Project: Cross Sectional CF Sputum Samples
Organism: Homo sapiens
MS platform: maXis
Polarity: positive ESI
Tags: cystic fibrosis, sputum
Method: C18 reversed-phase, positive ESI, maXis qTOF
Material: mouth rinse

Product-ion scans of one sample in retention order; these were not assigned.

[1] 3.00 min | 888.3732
large (above 50% of base peak) at m/z 365.139 478.229.
medium (15-50%) at m/z 248.082 277.144 366.126 366.140 411.145 461.197 462.203 479.232 623.279 624.255 641.291 888.367.
small (below 15%) at m/z 163.065 213.037 275.101 280.103 299.151 320.123 412.149 433.208 523.721 524.235 642.294 756.311 757.297 758.321.

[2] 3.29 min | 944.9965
large (above 50% of base peak) at m/z 111.059 205.075 349.128 372.096 394.069 406.222 416.726 544.008 595.099 612.002 620.034 629.320 639.223 655.982 671.773 706.071 725.210 793.530 820.130 834.091 872.336 887.201 928.478.
medium (15-50%) at m/z 376.056 528.243 542.900 569.248 698.233.

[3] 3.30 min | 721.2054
large (above 50% of base peak) at m/z 372.095.
medium (15-50%) at m/z 213.051 294.120 373.097.
small (below 15%) at m/z 46.013 136.062 160.025 183.018 226.107 229.166 231.102 243.976 278.064 280.050 334.105 334.181 342.051 356.161 371.828 374.101 376.188 394.169 434.061 509.498 536.458 600.305 607.383 617.073.

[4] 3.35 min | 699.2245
large (above 50% of base peak) at m/z 160.029.
medium (15-50%) at m/z 161.032 350.111.
small (below 15%) at m/z 84.061 114.022 133.078 147.065 155.072 159.874 162.029 191.070 221.127 269.123 295.125 349.299 351.111 352.135 353.013 394.068 395.085 495.913 517.584 522.171 548.967 591.986 633.827 694.300 696.376.

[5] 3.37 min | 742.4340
large (above 50% of base peak) at m/z 211.133 310.204 425.234 528.332.
medium (15-50%) at m/z 311.211 312.150 312.211 394.077 395.078 423.293 426.243 496.310 524.306 525.309 529.338 637.384.
small (below 15%) at m/z 84.026 129.891 183.140 187.094 196.055 212.139 320.187 368.108 379.226 395.227 395.297 396.071.

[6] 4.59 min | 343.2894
large (above 50% of base peak) at m/z 240.222.
small (below 15%) at m/z 84.943 95.067 105.015 123.098 132.082 165.150 183.163 184.166 195.082 220.908 241.225 252.107 281.185 341.257.

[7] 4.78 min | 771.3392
large (above 50% of base peak) at m/z 771.340.
medium (15-50%) at m/z 711.326.
small (below 15%) at m/z 110.054 129.086 134.979 136.065 157.090 159.118 163.103 205.110 213.119 252.170 269.192 312.191 313.172 330.221 348.905 396.204 517.181 526.924 533.237 593.267 651.301 654.257 710.197 712.320 713.321 716.713.

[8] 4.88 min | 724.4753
large (above 50% of base peak) at m/z 437.192.
medium (15-50%) at m/z 310.262 438.194.
small (below 15%) at m/z 91.036 149.829 173.972 283.956 287.818 309.136 313.130 324.943 337.096 343.008 354.053 363.174 365.808 371.135 377.890 393.901 426.675 433.283 436.716 439.197 441.203 441.293 476.926 514.149 667.150.

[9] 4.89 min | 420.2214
large (above 50% of base peak) at m/z 189.020.
medium (15-50%) at m/z 245.088.
small (below 15%) at m/z 58.086 91.036 131.072 134.991 149.007 151.006 162.968 180.977 207.028 208.917 218.066 221.929 233.062 253.064 259.115 295.159 299.836 301.142 302.161 311.019 330.995 334.949 344.154 346.230 350.006 357.235.

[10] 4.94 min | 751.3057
large (above 50% of base peak) at m/z 437.190.
medium (15-50%) at m/z 251.170 337.094 438.194.
small (below 15%) at m/z 86.076 95.073 100.928 107.073 130.066 141.054 161.121 196.105 268.126 269.182 274.087 286.134 313.193 362.810 362.863 370.098 408.132 418.937 430.692 439.184 461.181 493.181 564.502 577.006.

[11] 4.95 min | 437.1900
large (above 50% of base peak) at m/z 437.189.
small (below 15%) at m/z 119.069 137.166 190.149 219.101 233.062 234.917 242.067 242.851 245.902 267.103 270.067 277.186 289.087 303.116 317.213 321.127 322.807 333.346 335.123 337.098 338.099 345.224 346.019 368.336 388.145 416.872 435.151.

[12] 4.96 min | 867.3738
large (above 50% of base peak) at m/z 453.165.
medium (15-50%) at m/z 454.161 455.167.
small (below 15%) at m/z 120.067 179.001 201.058 228.120 235.093 245.973 268.162 276.164 306.134 348.876 386.764 404.713 420.737 442.225 449.297 450.072 453.415 477.086 520.759 579.094 587.034 667.581 677.091 813.070 857.389.

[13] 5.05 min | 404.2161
large (above 50% of base peak) at m/z 175.005 331.123.
medium (15-50%) at m/z 83.028 176.009 193.012 275.060.
small (below 15%) at m/z 101.041 105.056 130.988 147.106 148.106 160.015 175.033 175.918 184.028 227.030 231.065 233.080 245.051 246.232 257.055 267.043 276.062 302.887 332.126 333.139 387.184 388.153.

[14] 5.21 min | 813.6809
large (above 50% of base peak) at m/z 184.062.
medium (15-50%) at m/z 155.057.
small (below 15%) at m/z 157.992 166.176 168.047 185.072 204.020 207.987 210.140 264.266 279.956 308.929 322.150 334.974 338.099 366.138 370.732 405.869 425.964 437.192 470.491 591.951 599.102 642.242 711.507 740.023 747.461 753.871.

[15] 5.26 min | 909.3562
large (above 50% of base peak) at m/z 437.190 438.191.
medium (15-50%) at m/z 495.149.
small (below 15%) at m/z 216.051 275.808 310.889 317.960 342.890 356.064 378.919 388.216 437.276 438.273 439.187 454.876 485.582 491.134 496.153 497.157 497.947 499.161 500.981 510.145 537.928 626.939 772.035 849.630 851.532.

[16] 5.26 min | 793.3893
large (above 50% of base peak) at m/z 437.187.
medium (15-50%) at m/z 177.091 184.060 187.102 379.209 380.220 438.201 605.545 607.550 659.118.
small (below 15%) at m/z 99.101 120.071 173.116 175.112 181.044 233.110 243.132 279.076 303.115 318.244 335.247 338.710 339.274 380.049 380.329 400.700 432.827 649.988.

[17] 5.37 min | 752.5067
large (above 50% of base peak) at m/z 437.189.
medium (15-50%) at m/z 337.099 338.295 438.192.
small (below 15%) at m/z 157.834 201.905 214.106 216.054 222.104 227.850 256.246 259.233 262.331 262.995 282.136 303.113 311.005 335.181 335.232 338.105 339.098 339.302 376.928 420.179 438.271 439.196 440.200 527.079.

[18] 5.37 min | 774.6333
large (above 50% of base peak) at m/z 184.063.
medium (15-50%) at m/z 437.190.
small (below 15%) at m/z 133.048 133.969 140.964 173.160 175.125 185.065 196.108 207.099 221.083 229.940 254.819 265.253 286.295 303.118 337.102 338.169 361.233 363.246 363.708 365.128 380.968 440.976 512.896 595.090 603.534 628.014.

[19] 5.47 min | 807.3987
large (above 50% of base peak) at m/z 437.191.
medium (15-50%) at m/z 438.193.
small (below 15%) at m/z 87.025 107.949 137.831 159.101 164.915 228.901 282.263 304.123 322.057 322.842 337.263 392.173 392.205 405.990 423.956 438.076 438.262 439.193 453.174 459.173 490.302 527.467 550.043 568.153 614.448 726.046.

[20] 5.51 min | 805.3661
large (above 50% of base peak) at m/z 437.190.
medium (15-50%) at m/z 184.060 438.193.
small (below 15%) at m/z 132.975 135.099 150.994 176.055 185.061 202.813 219.165 301.128 314.277 329.993 358.149 385.213 387.190 390.833 393.182 406.827 437.268 439.196 453.152 488.851 489.150 509.255 644.415 725.055 802.668.

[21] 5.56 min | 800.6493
large (above 50% of base peak) at m/z 184.062.
medium (15-50%) at m/z 97.088 184.096 318.145 436.173 487.085.
small (below 15%) at m/z 61.042 123.925 126.980 171.100 194.996 219.162 221.171 224.004 258.814 268.804 285.992 309.880 361.168 437.185 437.217 439.912 451.207 481.961 561.289 564.733 616.530 796.602.

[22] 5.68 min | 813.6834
large (above 50% of base peak) at m/z 184.062.
medium (15-50%) at m/z 407.181.
small (below 15%) at m/z 113.944 126.938 133.076 134.989 159.078 172.043 185.059 186.095 207.992 224.817 232.077 239.042 264.083 264.278 274.120 292.097 406.010 408.180 423.908 425.153 542.998 606.571 626.626 631.048 674.626 813.680.

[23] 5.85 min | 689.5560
large (above 50% of base peak) at m/z 184.060.
medium (15-50%) at m/z 365.125.
small (below 15%) at m/z 89.038 123.918 124.095 185.069 221.139 250.915 257.080 311.117 339.196 340.993 350.202 351.274 361.145 363.188 371.146 416.840 419.176 419.848 449.937 495.908 571.408 575.206 606.359 630.477 642.040 650.911.

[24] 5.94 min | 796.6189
large (above 50% of base peak) at m/z 184.063.
medium (15-50%) at m/z 107.949 158.993 188.077 194.994 219.162 339.282 596.303 605.569 737.525 796.615.
small (below 15%) at m/z 89.036 109.088 128.937 134.990 135.993 184.095 289.906 303.028 352.994 367.136 419.173 480.339 526.715 587.082 587.352 603.260 606.548.

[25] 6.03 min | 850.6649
large (above 50% of base peak) at m/z 184.062.
medium (15-50%) at m/z 848.640.
small (below 15%) at m/z 104.090 198.851 260.938 332.975 352.766 419.270 440.216 452.357 472.157 490.038 504.301 510.207 562.425 577.502 604.178 666.607 690.120 723.498 731.266 738.536 752.125 777.579 789.564 790.582 794.594 850.659.

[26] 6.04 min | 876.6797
large (above 50% of base peak) at m/z 184.061.
medium (15-50%) at m/z 146.966 876.680.
small (below 15%) at m/z 74.074 156.946 197.039 209.075 216.054 224.001 260.797 301.135 311.138 313.340 347.733 409.892 446.196 447.966 449.166 461.838 466.902 570.344 601.508 654.929 742.063 753.789 806.496 820.614 821.560.

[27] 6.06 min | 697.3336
large (above 50% of base peak) at m/z 301.134 419.176.
medium (15-50%) at m/z 120.973 302.141 311.278 419.224 424.239.
small (below 15%) at m/z 133.078 163.997 205.072 233.110 254.064 270.965 293.290 294.223 299.113 303.132 322.981 369.248 372.163 375.975 382.044 383.179 420.181 421.181 432.972 523.225 589.564.

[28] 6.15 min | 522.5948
large (above 50% of base peak) at m/z 522.593.
small (below 15%) at m/z 107.951 124.984 130.890 164.918 177.054 203.062 204.063 223.035 229.003 250.182 251.145 251.233 270.302 280.978 281.836 301.221 327.222 375.243 381.329 389.250 407.368 415.036 451.229 465.228 506.393 520.369 520.580.

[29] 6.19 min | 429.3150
large (above 50% of base peak) at m/z 429.318.
medium (15-50%) at m/z 297.279.
small (below 15%) at m/z 101.042 111.842 123.101 134.991 136.912 171.110 198.064 199.898 206.019 212.139 235.105 238.004 240.236 255.044 271.316 279.936 289.861 311.281 312.284 324.320 336.150 381.430 413.284.

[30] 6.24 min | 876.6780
large (above 50% of base peak) at m/z 184.062.
medium (15-50%) at m/z 86.081 876.685.
small (below 15%) at m/z 89.038 107.069 112.114 113.910 146.963 164.071 185.065 221.130 258.088 285.233 313.808 328.990 337.123 398.275 494.351 502.200 522.600 599.505 603.552 615.133 660.603 741.938 817.620 818.604 872.641.

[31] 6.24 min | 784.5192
large (above 50% of base peak) at m/z 184.061 219.163.
medium (15-50%) at m/z 220.167.
small (below 15%) at m/z 110.927 145.092 173.011 184.036 219.206 227.130 243.125 260.938 270.308 337.098 337.273 339.280 349.035 363.279 365.313 366.142 367.249 415.234 451.046 457.151 641.320 643.612 645.591 747.422 747.830.

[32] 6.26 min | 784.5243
large (above 50% of base peak) at m/z 184.062 219.165.
medium (15-50%) at m/z 220.168.
small (below 15%) at m/z 67.059 123.101 140.055 167.172 185.060 197.031 207.165 264.263 314.073 337.276 338.103 339.288 340.284 341.294 361.267 363.283 372.277 421.365 446.333 478.228 546.315 601.523 601.640 607.417 764.470.

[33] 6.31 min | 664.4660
large (above 50% of base peak) at m/z 664.466.
medium (15-50%) at m/z 91.045 135.995 162.991 184.066 189.068 367.322 410.488 444.376 589.073 625.123.
small (below 15%) at m/z 107.046 138.036 145.077 191.000 196.860 202.021 204.074 206.947 209.115 227.964 288.020 306.186 337.087 338.841 376.446 492.011 554.308.

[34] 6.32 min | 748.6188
large (above 50% of base peak) at m/z 184.062.
small (below 15%) at m/z 79.041 89.042 106.071 120.953 125.116 133.051 133.075 147.115 159.103 178.103 185.064 187.861 206.876 245.126 325.290 330.271 338.275 342.040 361.268 379.042 464.315 523.612 605.549 606.537 702.458 723.477 748.628.

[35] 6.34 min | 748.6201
large (above 50% of base peak) at m/z 184.062.
medium (15-50%) at m/z 86.076 359.251.
small (below 15%) at m/z 46.054 81.054 107.079 108.069 124.985 134.085 149.116 162.038 177.107 177.202 185.065 190.017 227.178 249.252 254.194 354.999 406.290 605.564 611.531 685.486 709.375 709.418 711.380 746.510 748.617.

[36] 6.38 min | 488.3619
large (above 50% of base peak) at m/z 488.361.
small (below 15%) at m/z 91.038 100.019 134.993 141.056 159.972 175.020 184.876 207.938 214.963 241.032 252.884 254.921 270.318 288.293 295.207 305.152 350.779 373.067 388.980 400.744 430.919 443.015 450.845 454.897 457.534 461.822 486.167.

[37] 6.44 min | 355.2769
large (above 50% of base peak) at m/z 355.275.
small (below 15%) at m/z 85.083 98.042 100.053 133.053 134.064 164.915 170.027 177.136 187.074 197.983 207.033 243.091 249.214 251.091 268.993 269.870 282.276 283.276 284.292 302.288.

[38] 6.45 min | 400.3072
large (above 50% of base peak) at m/z 400.307.
medium (15-50%) at m/z 159.103 184.063 197.070 217.095 251.116 310.336 321.971 381.403 382.654.
small (below 15%) at m/z 114.980 133.053 151.021 173.118 196.855 235.789 258.929 264.257 283.255 291.196 304.129 311.292 336.091 340.670 365.188 394.847 395.879.

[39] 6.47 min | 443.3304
large (above 50% of base peak) at m/z 443.332.
small (below 15%) at m/z 125.078 132.055 151.062 165.089 169.005 180.071 185.014 185.154 190.097 202.914 204.094 221.127 225.079 253.120 263.117 277.037 280.322 311.283 316.321 343.213 383.338 385.185 389.175 404.196 405.316 411.273 429.908.

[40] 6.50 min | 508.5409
large (above 50% of base peak) at m/z 508.543.
medium (15-50%) at m/z 256.258.
small (below 15%) at m/z 80.927 85.083 165.048 193.030 196.205 223.045 244.995 254.232 257.099 257.255 270.302 272.316 284.287 304.816 321.308 350.217 366.138 377.188 387.812 389.168 400.158 431.406 440.228 455.147 473.121 505.297.

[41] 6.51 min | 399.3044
large (above 50% of base peak) at m/z 399.301.
small (below 15%) at m/z 63.974 67.044 80.931 99.075 116.038 123.034 123.101 133.046 135.097 142.083 151.995 179.027 256.112 298.357 330.831 335.283 338.333 340.347 342.121 357.194.

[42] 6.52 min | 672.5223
large (above 50% of base peak) at m/z 89.040 133.071 459.277 460.280.
medium (15-50%) at m/z 99.103 177.099 180.865 219.159 220.206 221.129 251.236 265.161 359.240 371.219 462.317.
small (below 15%) at m/z 97.082 131.059 166.082 184.065 287.241 309.205 311.250 329.282 355.160 460.388 615.267 655.275 670.618.

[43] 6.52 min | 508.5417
large (above 50% of base peak) at m/z 508.542.
medium (15-50%) at m/z 128.995 256.253 284.291 297.078.
small (below 15%) at m/z 86.039 88.054 100.057 107.972 128.094 165.076 211.034 235.139 270.304 276.924 279.122 296.277 305.122 310.304 326.329 345.224 360.387 419.425 454.999 465.344 491.676 505.615 506.339.

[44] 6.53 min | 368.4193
large (above 50% of base peak) at m/z 368.418.
medium (15-50%) at m/z 324.317.
small (below 15%) at m/z 83.043 111.087 121.088 151.060 195.102 197.045 212.078 242.101 242.277 255.193 266.998 296.324 325.136 325.327 326.187.

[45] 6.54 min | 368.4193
large (above 50% of base peak) at m/z 368.421.
medium (15-50%) at m/z 324.318.
small (below 15%) at m/z 91.038 156.123 170.147 179.949 181.941 206.062 215.164 242.271 252.255 270.253 285.250 285.327 324.158 324.251 325.322.

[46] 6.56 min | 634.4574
large (above 50% of base peak) at m/z 634.457.
medium (15-50%) at m/z 133.071 182.975 188.008 190.909 285.801 393.151 418.717 465.546 578.731.
small (below 15%) at m/z 51.005 119.071 134.988 179.104 184.965 185.886 196.044 198.843 215.100 339.094 384.207 492.479 523.612 539.104 594.014 615.622 630.298 632.726.

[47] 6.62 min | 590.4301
large (above 50% of base peak) at m/z 590.433.
medium (15-50%) at m/z 111.027 120.073 133.078 140.893 165.079 176.053 200.850 251.249 257.256 258.261 259.086 263.121 264.121 265.030 282.306 283.256 290.136 299.306 300.987 331.164 337.091 459.343 474.987 551.163 582.314 587.545 588.544.

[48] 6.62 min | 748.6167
large (above 50% of base peak) at m/z 184.062.
medium (15-50%) at m/z 185.066.
small (below 15%) at m/z 80.931 85.079 99.047 119.075 121.093 124.984 155.932 159.834 162.930 195.085 217.107 218.101 221.109 231.090 265.250 266.842 361.261 364.258 377.241 447.188 523.371 601.328 609.521 709.391 710.387 748.610.

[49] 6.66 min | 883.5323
large (above 50% of base peak) at m/z 553.254.
medium (15-50%) at m/z 554.256 555.256.
small (below 15%) at m/z 106.906 137.894 152.874 184.062 185.067 213.011 222.881 248.104 249.156 283.019 306.001 310.714 334.134 337.157 356.218 445.143 482.760 520.192 554.331 569.227 569.283 570.236 604.271 605.548 822.647.

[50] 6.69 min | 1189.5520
large (above 50% of base peak) at m/z 553.252.
medium (15-50%) at m/z 554.256 555.256.
small (below 15%) at m/z 119.064 133.050 328.129 397.193 398.206 429.002 456.981 462.270 522.588 523.593 531.258 532.276 533.281 534.278 542.446 549.665 553.347 554.338 570.211 572.801 659.274 661.262 765.547 854.591 900.651.

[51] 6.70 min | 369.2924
large (above 50% of base peak) at m/z 369.291.
medium (15-50%) at m/z 324.316.
small (below 15%) at m/z 93.050 131.070 133.096 174.085 189.081 200.191 202.100 208.833 227.223 230.127 264.260 266.277 271.159 282.069 301.207 309.195 325.319 340.164 352.054.
